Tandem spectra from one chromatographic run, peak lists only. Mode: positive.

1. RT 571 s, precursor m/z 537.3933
89.0651 (9), 107.0684 (11), 108.0600 (11), 111.0852 (11), 132.1073 (11), 135.1310 (14), 153.1271 (12), 158.1011 (10), 210.1189 (9), 220.1034 (10), 230.1477 (9), 231.0563 (10), 263.1968 (10), 270.2412 (10), 282.2873 (21), 284.1834 (9), 305.0924 (9), 312.3358 (11), 329.0472 (12), 333.2649 (10), 342.1891 (11), 365.2603 (10), 369.2143 (9), 476.1838 (10), 483.5602 (9), 493.3427 (18), 527.3599 (10), 537.3931 (100)

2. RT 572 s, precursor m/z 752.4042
109.1060 (12), 179.0524 (12), 214.9874 (12), 216.0146 (13), 224.0252 (14), 229.1115 (14), 234.1181 (12), 270.9835 (11), 280.8423 (12), 284.9647 (12), 287.2005 (13), 295.1578 (17), 304.8390 (12), 305.1340 (12), 359.1393 (13), 397.1754 (14), 439.8312 (13), 455.1027 (15), 564.1519 (14), 581.1236 (13), 593.4652 (13), 708.2051 (15), 709.3801 (100), 710.3799 (61), 710.4656 (19), 711.3826 (82), 712.3798 (53), 714.9977 (15)

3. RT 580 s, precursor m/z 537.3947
95.0973 (4), 111.1272 (3), 121.1039 (4), 140.8822 (4), 142.9494 (4), 143.0207 (3), 149.1345 (3), 184.9790 (3), 207.0959 (3), 223.0565 (4), 242.2816 (3), 256.2584 (3), 259.1591 (3), 260.2514 (3), 275.1602 (3), 289.1849 (3), 323.1927 (3), 361.9667 (3), 369.2129 (3), 371.2127 (4), 372.2228 (3), 383.4042 (4), 395.2107 (3), 460.1378 (4), 504.1179 (4), 530.2813 (3), 535.3101 (4), 537.3943 (100)

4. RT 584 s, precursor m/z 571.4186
90.0640 (11), 119.0846 (11), 121.0670 (14), 123.0475 (11), 128.0653 (11), 144.1186 (10), 148.1166 (12), 149.1381 (11), 158.9621 (11), 162.1026 (10), 177.0949 (10), 184.8951 (10), 216.2104 (14), 218.0998 (11), 230.0815 (10), 295.1135 (13), 331.2975 (12), 341.1567 (10), 351.1754 (11), 435.2328 (10), 439.2188 (12), 498.2658 (12), 524.2788 (10), 527.3099 (12), 557.3316 (11), 568.2483 (11), 569.3143 (13), 571.4164 (100)

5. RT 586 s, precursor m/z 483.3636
99.0748 (15), 121.0701 (14), 121.1050 (13), 123.0475 (11), 124.0816 (13), 165.0960 (12), 175.1139 (11), 178.0485 (13), 181.0916 (16), 197.0571 (15), 209.1548 (14), 211.1720 (11), 265.7378 (12), 297.2448 (13), 317.2842 (12), 326.3124 (15), 333.1417 (15), 356.2297 (12), 372.2073 (17), 377.3755 (15), 401.3739 (13), 424.4724 (12), 433.3935 (14), 439.3313 (12), 440.3527 (13), 443.3067 (11), 481.3242 (14), 483.3647 (100)

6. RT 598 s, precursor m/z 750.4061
123.1137 (6), 141.1016 (6), 144.1162 (5), 147.1096 (6), 176.0463 (5), 225.0708 (5), 233.0732 (5), 317.2099 (5), 323.1390 (5), 362.3108 (5), 375.2547 (7), 403.2319 (5), 410.3562 (6), 417.3317 (6), 511.9135 (5), 606.4361 (5), 609.3424 (5), 708.9039 (5), 709.1050 (5), 709.3815 (100), 710.3814 (51), 710.5297 (6), 711.0808 (5), 711.3755 (65), 712.3817 (11), 716.1573 (6), 747.5630 (5), 748.5513 (15)

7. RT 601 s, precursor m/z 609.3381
95.0759 (20), 147.1240 (16), 149.1368 (16), 159.0848 (14), 189.0043 (12), 205.1011 (13), 207.1101 (13), 215.0778 (14), 217.1320 (13), 230.1477 (15), 236.1389 (12), 245.7466 (16), 251.0757 (12), 282.3207 (27), 331.2612 (14), 345.1961 (13), 377.1862 (12), 381.2467 (15), 413.2765 (14), 438.1861 (12), 494.5719 (13), 497.7909 (15), 502.2759 (14), 538.6077 (14), 539.3737 (13), 540.4083 (16), 606.4238 (16), 609.3388 (100)

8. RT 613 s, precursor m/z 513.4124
95.0858 (5), 109.1083 (6), 139.0762 (5), 143.0137 (5), 161.0921 (6), 168.0300 (5), 175.0641 (5), 181.0879 (6), 183.0135 (5), 183.0646 (5), 184.8953 (9), 186.0757 (6), 199.1472 (5), 211.1318 (5), 222.1492 (5), 255.1049 (5), 281.0938 (5), 283.7685 (5), 326.1048 (5), 327.1754 (7), 341.3224 (5), 363.3221 (6), 393.2441 (5), 397.3227 (5), 445.1339 (5), 469.4031 (5), 510.3502 (5), 513.4120 (100)

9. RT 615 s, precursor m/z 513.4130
116.9471 (10), 124.1193 (9), 143.0849 (10), 150.0487 (9), 178.8904 (11), 195.1505 (8), 223.1161 (13), 233.1432 (8), 245.0682 (8), 251.1548 (9), 271.1541 (9), 279.1530 (12), 289.0398 (10), 290.2238 (10), 305.2439 (8), 311.1255 (11), 312.8459 (9), 330.2350 (9), 379.9986 (9), 385.3803 (8), 395.2175 (8), 421.1416 (9), 457.0944 (8), 465.5435 (8), 469.3814 (10), 469.5279 (11), 510.2872 (9), 513.4150 (100)

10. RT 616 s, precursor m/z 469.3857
81.0797 (9), 97.1179 (6), 99.1005 (6), 107.0903 (7), 111.0978 (5), 123.1180 (5), 155.1161 (6), 159.1239 (5), 164.9367 (6), 168.8940 (5), 170.8396 (6), 175.0797 (5), 183.0590 (5), 187.0990 (6), 205.1581 (6), 214.2595 (6), 248.0992 (5), 254.2476 (5), 268.2842 (5), 331.1455 (6), 375.2508 (6), 398.3688 (5), 419.1975 (5), 421.2104 (6), 463.1827 (5), 467.3595 (5), 467.5331 (6), 469.3867 (100)

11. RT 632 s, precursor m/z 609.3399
136.0849 (15), 142.9542 (16), 173.0605 (13), 175.0220 (15), 188.1666 (17), 189.0511 (15), 208.1042 (15), 226.1070 (13), 242.8948 (12), 257.1025 (12), 259.0952 (14), 260.9672 (15), 282.3193 (27), 283.2664 (13), 284.3313 (14), 311.0869 (12), 319.3024 (13), 352.3240 (14), 365.2456 (13), 434.1019 (13), 454.3277 (13), 468.3183 (18), 483.3773 (13), 538.6071 (13), 568.3816 (12), 607.3364 (15), 607.4102 (19), 609.3425 (100)

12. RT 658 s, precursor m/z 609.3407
80.9563 (7), 95.0896 (8), 120.9881 (8), 133.0894 (7), 139.0948 (9), 161.0138 (7), 165.1641 (7), 226.2594 (7), 242.8575 (9), 255.0285 (7), 260.8483 (7), 277.1241 (8), 282.3158 (15), 287.0594 (8), 288.1584 (9), 299.3014 (8), 303.1327 (11), 307.0994 (7), 351.1794 (9), 353.3881 (7), 403.3600 (8), 455.1711 (8), 457.1750 (7), 521.5775 (10), 553.0698 (8), 563.5248 (7), 607.3303 (7), 609.3362 (100)

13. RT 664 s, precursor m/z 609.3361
128.0537 (9), 147.0104 (11), 245.1513 (10), 268.2953 (9), 282.3117 (25), 283.3204 (19), 286.8160 (10), 293.1458 (11), 308.9753 (11), 315.2225 (9), 326.2975 (9), 335.0011 (10), 353.2188 (9), 389.1852 (12), 394.2051 (10), 403.3307 (9), 467.3106 (10), 469.6770 (10), 472.2135 (12), 482.5238 (15), 520.5847 (15), 521.5842 (17), 522.6630 (10), 551.3444 (12), 574.5571 (9), 588.3855 (10), 607.3943 (10), 609.3372 (100)

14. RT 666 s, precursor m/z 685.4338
99.0844 (11), 101.0988 (13), 124.1034 (13), 162.9080 (14), 181.1326 (12), 195.0998 (13), 195.1387 (14), 244.8495 (15), 263.1479 (12), 282.0322 (16), 313.1296 (11), 319.2302 (12), 339.1651 (11), 341.1632 (12), 345.2028 (15), 351.2229 (11), 365.1037 (11), 369.2173 (12), 411.1568 (13), 472.4251 (12), 473.4150 (13), 542.3636 (11), 614.3560 (11), 681.6478 (12), 683.4257 (12), 683.5123 (11), 683.5954 (14), 685.4279 (100)

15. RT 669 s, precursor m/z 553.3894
52.0248 (17), 123.0527 (19), 123.1205 (17), 124.0908 (16), 133.0941 (20), 184.8927 (34), 210.1481 (18), 253.9728 (17), 254.2825 (45), 254.3150 (16), 255.2320 (17), 257.0772 (20), 263.2058 (23), 264.2110 (19), 265.1035 (18), 269.0830 (16), 295.1208 (17), 313.1808 (100), 314.1872 (57), 315.1864 (23), 426.2359 (17), 460.4156 (17), 464.5104 (16), 496.5385 (17), 550.6337 (79), 551.5057 (21), 551.6279 (39), 553.3935 (77)

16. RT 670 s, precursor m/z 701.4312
123.0565 (11), 189.0211 (12), 206.0905 (12), 215.1482 (17), 239.0963 (12), 249.1397 (11), 255.1589 (10), 301.0339 (11), 305.0375 (17), 311.1573 (11), 327.0030 (11), 343.2165 (13), 354.3456 (16), 355.1057 (10), 367.2049 (11), 419.1861 (11), 430.2590 (11), 433.2990 (11), 459.2902 (18), 497.2644 (13), 545.3792 (13), 563.1620 (11), 565.2941 (14), 626.3597 (11), 652.6029 (12), 699.3736 (18), 699.5770 (20), 701.4326 (100)

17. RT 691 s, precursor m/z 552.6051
110.1073 (14), 120.9883 (12), 137.0561 (14), 139.0787 (11), 178.9758 (15), 181.1978 (15), 182.1382 (12), 224.9790 (12), 226.2589 (14), 240.2721 (13), 242.9355 (11), 254.2866 (21), 268.3013 (12), 271.2462 (16), 279.1237 (14), 282.3154 (17), 283.1231 (12), 283.3228 (14), 291.1156 (11), 300.9998 (15), 335.1848 (13), 359.1669 (12), 450.4895 (12), 482.5395 (14), 520.5842 (22), 550.6324 (100), 550.6964 (18), 550.7967 (12)

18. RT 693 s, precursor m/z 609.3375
93.0788 (11), 156.1777 (12), 169.1320 (12), 175.0747 (12), 192.0694 (13), 215.1394 (13), 223.0716 (13), 227.2054 (13), 237.1484 (18), 268.3009 (18), 269.2916 (12), 282.3134 (33), 283.3154 (12), 291.2271 (14), 293.1809 (13), 300.3238 (11), 302.9441 (14), 311.3115 (13), 312.1889 (14), 329.2173 (14), 357.0523 (13), 471.0023 (12), 482.5272 (12), 520.5808 (13), 538.6686 (15), 549.4019 (12), 590.3518 (13), 609.3405 (100)

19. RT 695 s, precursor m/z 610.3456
89.0707 (21), 95.0895 (17), 142.9373 (18), 167.0879 (21), 181.0795 (17), 184.2118 (19), 209.0800 (21), 210.1880 (24), 232.0333 (19), 244.2345 (19), 254.2891 (21), 255.0187 (16), 273.1441 (19), 282.2732 (23), 282.3124 (92), 293.0204 (16), 295.1475 (20), 353.2195 (17), 391.2710 (19), 410.2915 (24), 443.1432 (20), 483.5396 (18), 497.0992 (17), 607.3416 (18), 607.4054 (19), 607.4567 (18), 608.3695 (19), 610.3405 (100)

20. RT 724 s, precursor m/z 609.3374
89.0687 (8), 107.0888 (8), 117.0971 (7), 124.0945 (8), 133.0775 (10), 161.0233 (9), 165.1303 (8), 195.0665 (7), 198.9641 (7), 207.8941 (7), 224.1139 (9), 242.8443 (9), 265.1379 (7), 282.3107 (18), 283.0880 (7), 301.2119 (7), 323.0523 (9), 371.1664 (10), 428.2925 (7), 442.9916 (9), 473.3674 (8), 485.4886 (7), 521.6046 (7), 552.3437 (8), 577.1279 (7), 590.5479 (7), 591.3577 (7), 609.3374 (100)

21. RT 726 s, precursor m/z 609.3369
151.1484 (8), 178.1145 (9), 218.9192 (10), 235.0311 (10), 239.0893 (11), 247.0912 (10), 271.0191 (9), 279.1988 (8), 280.1096 (8), 282.3198 (41), 283.3249 (19), 303.1853 (11), 311.1386 (9), 327.1852 (10), 361.2552 (10), 471.1992 (10), 475.2770 (8), 496.5226 (9), 509.1548 (9), 520.5788 (24), 521.5771 (10), 539.6039 (9), 556.7067 (10), 563.3110 (9), 605.4758 (10), 607.4105 (13), 607.5438 (9), 609.3345 (100)

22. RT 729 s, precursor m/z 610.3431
107.0561 (10), 124.0947 (14), 179.1108 (9), 181.0901 (11), 213.1174 (9), 218.0849 (12), 259.1683 (9), 282.3137 (34), 283.3227 (9), 285.8108 (10), 305.0853 (10), 312.2900 (9), 379.3626 (10), 451.5220 (10), 469.4666 (9), 477.1731 (10), 492.5473 (12), 517.5186 (9), 520.5804 (14), 521.5964 (10), 522.5842 (10), 537.2842 (10), 538.5751 (9), 607.0230 (10), 607.3218 (12), 607.6255 (10), 608.4145 (100), 610.3386 (43)

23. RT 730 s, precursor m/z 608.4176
109.1080 (9), 148.9886 (12), 208.9822 (11), 253.0353 (8), 259.1843 (9), 263.1667 (10), 264.1650 (9), 270.2770 (8), 271.1241 (9), 282.3149 (26), 309.3218 (8), 337.1370 (8), 357.2017 (9), 359.2220 (9), 388.0768 (9), 442.1143 (8), 457.7056 (8), 461.2720 (8), 522.5911 (8), 543.1656 (8), 545.4659 (10), 553.5177 (9), 561.4824 (8), 570.4247 (9), 570.9994 (9), 587.5573 (11), 605.4268 (16), 608.4166 (100)

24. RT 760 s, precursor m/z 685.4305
107.9691 (14), 132.1050 (14), 166.1028 (25), 188.0300 (14), 198.9982 (18), 215.1215 (16), 218.9203 (16), 223.0623 (18), 239.0497 (17), 250.0154 (16), 255.1266 (17), 321.2336 (18), 347.1711 (14), 360.0364 (15), 399.2182 (21), 401.1786 (14), 403.1439 (16), 462.4385 (17), 492.0465 (15), 496.2644 (15), 501.2874 (16), 537.2371 (17), 562.3309 (18), 595.3068 (15), 681.6026 (16), 683.5439 (14), 683.6177 (15), 685.4308 (100)

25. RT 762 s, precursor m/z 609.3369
109.9778 (11), 125.0822 (12), 145.1058 (12), 198.8302 (10), 200.9774 (11), 209.0716 (14), 211.1519 (15), 220.9980 (12), 254.2798 (15), 269.1316 (13), 282.3157 (34), 286.3095 (11), 305.2524 (12), 311.2410 (14), 351.2165 (11), 385.0485 (10), 418.9780 (11), 423.2121 (11), 429.5125 (10), 455.1667 (10), 467.2260 (11), 471.3125 (10), 474.4464 (11), 491.4915 (11), 520.5845 (19), 522.6009 (11), 606.2601 (13), 609.3401 (100)

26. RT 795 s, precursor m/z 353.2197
83.0651 (8), 89.0409 (8), 90.9851 (10), 107.0624 (6), 123.0939 (6), 124.0882 (7), 131.0677 (8), 142.0809 (7), 147.1001 (5), 148.0900 (53), 149.0763 (9), 164.9317 (6), 172.0877 (7), 173.0684 (12), 175.2035 (6), 184.9980 (6), 213.1119 (5), 216.9273 (6), 224.0136 (6), 230.1414 (100), 231.1462 (9), 232.1123 (6), 232.1426 (6), 253.0326 (7), 254.1500 (7), 255.1273 (5), 297.1458 (5), 310.3441 (5)

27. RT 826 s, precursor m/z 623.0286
158.9871 (34), 178.8529 (41), 197.0095 (40), 353.9596 (32), 389.8412 (38), 409.2654 (47), 411.8028 (34), 413.9678 (42), 431.3473 (43), 450.8256 (44), 455.9937 (43), 464.7883 (39), 472.7156 (39), 473.1479 (38), 476.2619 (33), 479.8126 (35), 484.7542 (40), 495.2573 (33), 509.3439 (37), 521.1564 (33), 522.8231 (39), 525.8683 (39), 540.0089 (55), 549.6199 (54), 577.7168 (43), 582.8452 (34), 601.6968 (42), 623.0369 (100)

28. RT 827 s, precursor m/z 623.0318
141.9788 (85), 182.8895 (80), 185.0436 (71), 204.9274 (86), 208.9880 (90), 272.8715 (68), 324.1508 (67), 396.3675 (100), 412.7794 (95), 423.7843 (72), 424.7997 (68), 430.8188 (71), 438.0112 (75), 443.7375 (95), 456.9661 (80), 457.1700 (87), 460.8112 (92), 476.0202 (85), 477.9864 (81), 504.8406 (75), 506.7809 (75), 539.9949 (72), 541.0178 (66), 564.7468 (75), 565.8480 (76), 612.7421 (100), 619.7491 (76), 623.0306 (77)

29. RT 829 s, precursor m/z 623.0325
136.0754 (44), 255.0632 (48), 296.8884 (67), 398.2935 (62), 399.1746 (49), 412.3477 (58), 434.3623 (49), 441.9141 (50), 449.7164 (43), 454.8951 (46), 460.2441 (42), 467.1527 (76), 489.1672 (46), 493.7987 (62), 498.7717 (49), 498.8117 (44), 518.5098 (50), 520.4398 (59), 523.8055 (39), 526.7394 (45), 541.0081 (49), 541.4719 (54), 555.3436 (42), 562.2039 (43), 571.2421 (43), 573.4725 (46), 573.7534 (37), 623.0257 (100)

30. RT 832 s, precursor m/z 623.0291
99.0846 (45), 125.8569 (42), 129.0727 (42), 149.9462 (49), 219.0136 (47), 244.9963 (43), 267.8318 (41), 279.2025 (39), 289.9830 (65), 294.7925 (43), 361.0291 (38), 365.8988 (44), 373.7774 (45), 397.3973 (69), 407.4178 (39), 413.7980 (41), 441.9349 (43), 465.4872 (40), 469.7771 (46), 473.9353 (38), 502.7974 (42), 503.8275 (52), 525.2532 (51), 529.0320 (56), 540.0005 (100), 558.0140 (58), 588.2903 (62), 623.0349 (59)

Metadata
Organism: Mus musculus
MS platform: maXis
Run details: health: healthy; method: extraction ethanol-water (9:1); C18 positive ESI; extract: ethanol-water (9:1); genotype: germ free; sex: female
Data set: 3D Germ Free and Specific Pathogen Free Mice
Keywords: mouse
MassIVE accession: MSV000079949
